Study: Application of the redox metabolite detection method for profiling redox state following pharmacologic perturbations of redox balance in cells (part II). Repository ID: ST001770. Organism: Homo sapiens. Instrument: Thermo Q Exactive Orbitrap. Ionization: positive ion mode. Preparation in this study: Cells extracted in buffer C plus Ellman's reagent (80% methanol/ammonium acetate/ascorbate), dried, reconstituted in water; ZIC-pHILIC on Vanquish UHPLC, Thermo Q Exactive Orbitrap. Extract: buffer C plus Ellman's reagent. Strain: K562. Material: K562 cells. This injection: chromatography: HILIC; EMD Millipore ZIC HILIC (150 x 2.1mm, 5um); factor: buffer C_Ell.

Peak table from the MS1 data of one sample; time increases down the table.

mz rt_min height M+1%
86.060 3.99 8.3e4 -
90.657 3.99 6.5e4 -
257.112 4.02 2.3e5 -
90.547 4.02 1.7e5 -
90.546 4.02 1.6e5 -
488.357 4.02 1.0e5 -
252.997 4.02 8.6e4 -
90.659 4.02 8.5e4 -
251.077 4.06 5.5e5 -
137.046 4.06 4.7e5 -
491.981 4.06 3.1e5 -
440.267 4.06 2.0e5 -
180.086 4.06 1.6e5 -
257.076 4.06 1.5e5 -
445.034 4.06 1.4e5 -
264.143 4.06 1.3e5 -
167.081 4.09 2.6e5 -
74.060 4.09 1.8e5 -
620.435 4.09 1.7e5 -
162.076 4.09 1.2e5 -
103.751 4.09 6.8e4 -
158.117 4.13 2.7e5 -
436.932 4.13 2.3e5 -
258.108 4.13 1.5e5 -
203.183 4.17 1.0e5 -
74.097 4.20 1.4e5 -
155.081 4.24 2.2e5 -
215.102 4.27 2.8e5 -
137.059 4.27 2.0e5 -
90.107 4.27 8.9e4 -
137.065 4.34 5.0e5 -
186.076 4.34 2.3e5 -
228.232 4.34 1.4e5 -
90.108 4.34 1.1e5 -
168.011 4.38 2.5e5 -
351.010 4.38 1.7e5 -
415.160 4.38 1.5e5 -
336.022 4.41 8.9e5 -
413.960 4.41 6.5e5 -
744.587 4.41 1.8e5 -
